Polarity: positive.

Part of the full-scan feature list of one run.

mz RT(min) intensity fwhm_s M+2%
154.985 10.98 2.1e1 3 -
258.882 11.00 1.5e1 9 -
278.217 11.01 6.1e1 5 -
140.957 11.01 1.2e1 4 -
157.081 11.02 1.8e1 7 -
115.966 11.03 2.6e1 4 -
331.126 11.04 1.6e1 4 -
505.250 11.04 3.8e1 8 -
184.984 11.05 3.3e1 7 -
487.239 11.05 3.2e1 7 -
154.993 11.05 1.6e1 5 -
348.129 11.05 1.1e1 3 -
113.011 11.07 1.9e1 11 -
111.983 11.07 1.6e1 3 -
241.881 11.09 3.4e1 3 -
140.992 11.09 2.6e1 5 -
527.233 11.10 4.5e1 3 -
101.068 11.10 1.0e1 9 -
243.887 11.11 1.3e1 3 -
558.150 11.12 1.9e1 3 -
165.981 11.12 1.2e1 4 -
154.987 11.13 2.2e1 3 -
157.997 11.13 1.1e1 5 -
115.964 11.14 2.8e1 19 -
291.191 11.14 1.7e1 6 -
337.273 11.14 1.5e1 6 -
479.288 11.15 5.0e1 4 -
111.982 11.17 2.4e1 2 -
130.963 11.18 3.6e1 12 -
143.955 11.18 2.7e1 6 -
601.264 11.20 2.4e1 5 -
128.949 11.20 5.1e1 61 -
479.292 11.20 3.3e1 8 -
114.967 11.20 1.1e1 3 -
334.241 11.21 3.1e1 7 -
633.187 11.21 2.7e1 17 -
632.194 11.21 2.6e1 7 -
145.953 11.21 1.9e1 3 -
141.956 11.23 5.2e1 7 -
1015.039 11.23 2.2e1 6 -
1019.028 11.23 1.6e1 5 -
113.016 11.24 1.7e1 4 -
469.227 11.24 1.5e1 2 -
1014.784 11.25 2.0e1 4 -
1353.049 11.26 1.7e1 12 -
139.988 11.26 4.7e1 15 -
1015.030 11.26 1.7e1 8 -
1018.778 11.26 1.2e1 4 -
1352.724 11.27 2.0e1 8 -
111.980 11.27 1.9e1 5 -
100.009 11.27 1.2e1 9 -
101.507 11.27 1.1e1 6 -
117.963 11.28 1.2e1 4 -
143.066 11.29 1.0e1 5 -
568.223 11.30 1.9e1 3 -
113.010 11.30 1.4e1 5 -
1018.556 11.30 9.2e0 4 -
186.954 11.31 5.9e1 5 -
111.518 11.31 3.7e1 34 -
112.515 11.31 2.2e1 43 -
538.299 11.31 2.1e1 6 -
243.878 11.31 1.8e1 6 -
397.373 11.31 1.4e1 4 -
112.961 11.31 1.4e1 4 -
287.624 11.31 9.1e0 7 -
497.290 11.32 3.1e1 6 -
130.968 11.32 2.8e1 4 -
101.071 11.32 1.2e1 7 -
498.304 11.32 1.0e1 5 -
143.960 11.33 3.3e1 6 -
542.307 11.33 3.0e1 7 -
241.881 11.34 3.3e1 15 -
1014.791 11.35 1.6e1 6 -
112.959 11.35 1.5e1 5 -
637.206 11.35 1.1e1 7 -
559.172 11.37 3.2e1 4 -
542.316 11.37 1.7e1 3 -
156.984 11.37 1.3e1 4 -
169.977 11.37 1.6e1 5 -
562.181 11.37 1.2e1 4 -
130.964 11.38 3.3e1 10 -
559.164 11.38 3.2e1 7 -
334.246 11.38 3.1e1 7 -
259.193 11.39 2.3e1 2 -
632.178 11.39 1.5e1 4 -
596.297 11.39 1.1e1 6 -
601.255 11.40 1.7e1 8 -
505.248 11.41 4.5e1 9 -
145.951 11.41 1.2e1 4 -
302.980 11.41 1.0e1 4 -
558.162 11.42 3.7e1 9 -
561.269 11.42 1.5e1 5 -
529.243 11.42 4.9e1 3 -
139.983 11.42 4.9e1 12 -
115.961 11.42 2.9e1 6 -
500.258 11.42 2.4e1 5 -
560.150 11.42 1.9e1 6 -
336.251 11.43 2.9e1 6 -
101.068 11.43 1.6e1 4 -
528.232 11.44 2.7e1 4 -
577.217 11.44 1.4e1 4 -
488.233 11.45 5.4e1 6 -
184.987 11.45 3.4e1 6 -
144.976 11.45 1.2e1 7 -
562.202 11.45 1.1e1 3 -
542.316 11.46 6.3e1 9 -
184.981 11.46 2.9e1 6 -
111.980 11.46 2.3e1 6 -
287.620 11.46 1.8e1 3 -
412.206 11.47 1.9e1 4 -
337.264 11.47 1.7e1 4 -
157.080 11.47 1.4e1 6 -
100.010 11.47 1.1e1 7 -
530.242 11.48 1.3e1 3 -
241.880 11.48 2.7e1 6 -
130.961 11.48 2.6e1 4 -
490.240 11.48 1.1e1 4 -
635.200 11.49 3.5e1 4 -
165.983 11.50 1.2e1 5 -
507.264 11.51 2.8e1 8 -
288.125 11.51 1.1e1 3 -
259.200 11.52 2.5e1 7 -
636.182 11.52 1.5e1 4 -
467.114 11.52 1.4e1 4 -
112.956 11.52 1.3e1 5 -
452.235 11.53 3.0e1 7 -
145.952 11.53 1.7e1 5 -
469.101 11.53 1.2e1 4 -
596.276 11.53 1.1e1 3 -
500.275 11.53 1.8e1 4 -
336.254 11.54 3.2e1 7 -
569.227 11.54 3.0e1 6 -
111.517 11.54 2.8e1 7 -
632.156 11.54 2.1e1 4 -
100.006 11.54 1.3e1 5 -
114.966 11.54 1.0e1 2 -
532.343 11.55 6.4e1 8 -
488.241 11.55 4.4e1 8 -
497.291 11.56 2.9e1 5 -
571.223 11.56 2.3e1 6 -
406.169 11.56 1.6e1 3 -
541.268 11.56 1.1e1 5 -
261.220 11.57 5.0e1 8 -
288.622 11.57 2.0e1 5 -
243.888 11.57 1.3e1 6 -
527.233 11.58 5.7e1 3 -
184.984 11.58 3.4e1 5 -
597.287 11.58 2.0e1 3 -
243.205 11.58 1.5e1 4 -
156.979 11.58 1.4e1 6 -
397.373 11.58 1.0e1 6 -
157.082 11.59 1.3e1 4 -
480.276 11.59 2.0e1 4 -
354.264 11.60 4.7e1 2 -
507.262 11.60 2.5e1 3 -
619.253 11.61 3.1e1 8 -
241.886 11.62 3.3e1 6 -
100.011 11.62 1.8e1 11 -
287.621 11.63 2.0e1 5 -
115.964 11.64 3.5e1 18 -
140.994 11.64 2.9e1 4 -
542.307 11.64 4.6e1 5 -
165.985 11.64 1.6e1 5 -
337.270 11.65 2.9e1 12 -
113.012 11.65 2.2e1 6 -
597.288 11.65 2.1e1 6 -
635.192 11.66 2.1e1 4 -
632.184 11.67 1.5e1 4 -
172.972 11.67 1.3e1 3 -
141.960 11.68 6.3e1 16 -
241.883 11.69 3.4e1 5 -
157.080 11.69 1.3e1 4 -
169.974 11.69 1.3e1 3 -
144.976 11.69 1.2e1 5 -
538.296 11.69 4.0e1 6 -
261.218 11.69 4.0e1 6 -
568.216 11.69 2.4e1 3 -
153.983 11.69 1.2e1 5 -
569.237 11.70 1.9e1 4 -
354.271 11.71 3.9e1 4 -
140.992 11.72 2.9e1 4 -
101.503 11.72 9.1e0 3 -
397.375 11.73 1.0e1 4 -
117.958 11.74 1.3e1 4 -
182.966 11.75 3.1e1 6 -
523.275 11.75 2.7e1 8 -
125.967 11.75 1.1e1 5 -
141.986 11.76 2.6e1 4 -
454.287 11.76 1.6e1 3 -
140.953 11.76 1.4e1 8 -
1103.069 11.76 1.1e1 4 -
169.974 11.77 1.1e1 3 -
139.985 11.78 5.3e1 13 -
143.958 11.78 4.2e1 18 -
1102.794 11.78 1.7e1 5 -
112.516 11.79 2.0e1 18 -
260.888 11.80 1.1e1 6 -
489.254 11.80 6.3e1 12 -
111.519 11.82 3.8e1 7 -
241.884 11.82 3.0e1 6 -
496.334 11.83 5.6e1 13 -
140.996 11.83 2.5e1 9 -
186.959 11.84 4.8e1 5 -
471.242 11.84 3.0e1 5 -
184.984 11.85 4.5e1 21 -
158.000 11.85 1.7e1 5 -
186.953 11.86 4.9e1 10 -
241.881 11.86 3.6e1 7 -
243.894 11.86 1.5e1 4 -
159.965 11.86 1.4e1 4 -
114.968 11.86 1.2e1 5 -
130.967 11.87 3.3e1 3 -
223.987 11.87 1.9e1 5 -
142.988 11.87 1.9e1 7 -
336.261 11.87 1.5e1 4 -
128.946 11.88 3.5e1 5 -
523.267 11.89 2.0e1 2 -
165.979 11.90 2.3e1 7 -
156.981 11.90 1.3e1 4 -
112.514 11.91 2.8e1 10 -
145.947 11.91 2.0e1 4 -
143.960 11.91 4.1e1 10 -
124.954 11.91 1.2e1 3 -
110.016 11.92 4.7e1 89 -
128.950 11.92 3.3e1 12 -
111.979 11.92 2.0e1 9 -
100.010 11.92 1.7e1 6 -
140.948 11.92 1.2e1 5 -
125.966 11.92 1.1e1 5 -
140.992 11.93 2.8e1 5 -
101.504 11.93 1.0e1 8 -
111.517 11.94 4.1e1 14 -
113.012 11.94 2.2e1 16 -
258.876 11.94 1.2e1 5 -
139.987 11.95 4.9e1 10 -
415.300 11.95 1.4e1 5 -
157.085 11.96 1.5e1 8 -
112.517 11.97 2.3e1 5 -
507.264 11.98 2.4e1 7 -
445.300 11.99 5.5e1 2 -
440.356 12.00 3.8e1 3 -
379.300 12.01 3.6e1 7 -
471.261 12.01 1.6e1 4 -
258.887 12.01 1.4e1 6 -
145.925 12.01 1.1e1 6 -
130.965 12.02 2.6e1 11 -
322.296 12.02 1.7e1 7 -
380.311 12.02 1.6e1 6 -
114.013 12.02 1.0e1 3 -
358.267 12.02 2.7e1 3 -
396.323 12.02 2.5e1 9 -
140.996 12.03 2.6e1 7 -
112.960 12.03 1.5e1 4 -
241.887 12.04 4.4e1 5 -
115.964 12.04 3.6e1 20 -
139.986 12.05 5.3e1 9 -
137.961 12.05 1.7e1 7 -
580.279 12.06 1.1e1 4 -
100.010 12.07 1.7e1 6 -
396.331 12.08 2.2e1 5 -
410.333 12.08 1.6e1 2 -
156.999 12.08 1.3e1 4 -
241.878 12.09 3.7e1 10 -
243.878 12.09 2.5e1 9 -
440.346 12.09 2.4e1 6 -
597.288 12.09 2.0e1 8 -
269.203 12.09 1.3e1 4 -
528.407 12.09 1.0e1 4 -
619.266 12.09 1.0e1 4 -
455.285 12.10 2.9e1 6 -
489.323 12.12 2.2e1 6 -
140.950 12.12 1.7e1 5 -
245.868 12.12 1.3e1 4 -
172.969 12.12 9.1e0 3 -
143.957 12.13 5.3e1 39 -
459.323 12.13 1.7e1 5 -
258.884 12.13 1.6e1 4 -
446.301 12.13 1.3e1 5 -
141.960 12.14 6.3e1 3 -
518.305 12.14 2.3e1 4 -
579.282 12.15 5.0e1 14 -
113.014 12.15 2.6e1 14 -
145.943 12.15 2.4e1 6 -
379.313 12.15 2.1e1 4 -
139.984 12.17 5.2e1 4 -
156.972 12.17 1.9e1 3 -
518.316 12.17 1.7e1 4 -
195.984 12.17 1.3e1 4 -
100.956 12.17 1.1e1 10 -
124.958 12.17 9.9e0 8 -
130.964 12.18 2.8e1 6 -
137.966 12.18 1.4e1 4 -
157.081 12.19 1.8e1 5 -
138.976 12.19 1.8e1 6 -
101.069 12.19 1.1e1 4 -
277.181 12.19 1.9e1 4 -
165.984 12.20 2.3e1 7 -
140.995 12.21 2.7e1 10 -
415.305 12.21 1.9e1 4 -
157.078 12.21 1.4e1 8 -
157.997 12.21 1.1e1 10 -
415.290 12.22 1.5e1 5 -
169.977 12.25 1.2e1 3 -
110.517 12.25 1.0e1 4 -
128.951 12.26 3.2e1 18 -
184.982 12.27 4.6e1 17 -
145.951 12.27 2.5e1 5 -
125.963 12.27 1.1e1 5 -
335.254 12.30 2.1e1 5 -
111.978 12.32 1.5e1 3 -
241.880 12.33 4.6e1 3 -
101.503 12.34 1.0e1 9 -
313.899 12.35 1.4e1 3 -
142.987 12.35 1.8e1 4 -
124.955 12.38 9.9e0 4 -
157.080 12.41 1.5e1 10 -
137.971 12.41 1.3e1 3 -
241.879 12.41 3.7e1 3 -
113.012 12.41 2.3e1 6 -
117.962 12.41 1.5e1 5 -
113.016 12.42 2.4e1 6 -
165.982 12.42 2.4e1 6 -
140.993 12.43 3.6e1 9 -
157.085 12.43 1.7e1 12 -
335.255 12.43 1.2e1 6 -
112.516 12.44 3.0e1 18 -
140.943 12.45 2.0e1 6 -
143.068 12.46 1.0e1 7 -
301.133 12.47 1.6e1 4 -
112.955 12.47 1.4e1 9 -
125.973 12.47 1.0e1 7 -
223.982 12.48 2.6e1 5 -
144.982 12.48 1.3e1 11 -
124.960 12.49 1.1e1 3 -
241.879 12.51 3.7e1 4 -
256.910 12.51 1.0e1 3 -
101.072 12.52 1.9e1 7 -
126.963 12.52 9.1e0 4 -
101.504 12.53 1.2e1 8 -
140.952 12.54 2.5e1 11 -
138.972 12.54 1.3e1 4 -
156.977 12.54 1.3e1 7 -
101.006 12.55 1.1e1 8 -
113.014 12.56 2.6e1 5 -
100.956 12.56 1.0e1 5 -
149.022 12.57 3.1e1 3 -
243.887 12.57 2.6e1 6 -
182.963 12.57 4.4e1 6 -
301.139 12.57 3.6e1 4 -
112.514 12.57 2.5e1 11 -
142.991 12.60 1.7e1 4 -
137.962 12.60 1.2e1 3 -
114.968 12.60 1.1e1 8 -
284.912 12.62 1.3e1 5 -
184.982 12.63 5.1e1 5 -
241.883 12.63 4.1e1 5 -
157.084 12.63 1.3e1 8 -
282.901 12.63 9.9e0 4 -
157.997 12.63 9.3e0 3 -
128.948 12.63 2.6e1 9 -
366.372 12.63 1.9e1 3 -
149.981 12.63 9.6e0 5 -
140.991 12.64 3.7e1 5 -
124.956 12.64 1.6e1 3 -
182.966 12.68 5.1e1 7 -
144.985 12.68 1.1e1 7 -
172.978 12.68 1.0e1 5 -
186.960 12.68 4.5e1 3 -
165.982 12.69 2.6e1 10 -
286.898 12.69 1.0e1 2 -
100.009 12.70 2.0e1 18 -
101.068 12.70 1.9e1 13 -
183.964 12.70 1.0e1 4 -
178.991 12.71 1.5e1 6 -
145.947 12.72 2.4e1 3 -
158.004 12.72 1.2e1 5 -
113.013 12.73 2.6e1 18 -
115.963 12.74 3.6e1 41 -
144.977 12.74 1.5e1 9 -
126.973 12.74 1.0e1 8 -
145.955 12.75 2.7e1 3 -
101.960 12.75 1.3e1 4 -
141.956 12.76 5.0e1 7 -
243.880 12.76 3.0e1 4 -
140.950 12.77 2.1e1 6 -
108.961 12.78 1.2e1 4 -
114.017 12.78 1.0e1 4 -
429.315 12.79 3.1e1 4 -
157.088 12.81 1.8e1 4 -
124.955 12.81 1.7e1 5 -
101.506 12.81 1.1e1 7 -
154.968 12.82 4.3e1 9 -
140.993 12.82 3.6e1 5 -
385.288 12.82 2.5e1 3 -
111.976 12.82 1.4e1 5 -
157.077 12.82 1.4e1 7 -
282.902 12.82 1.3e1 5 -
165.985 12.83 2.5e1 7 -
140.948 12.84 2.2e1 6 -
130.961 12.84 2.1e1 3 -
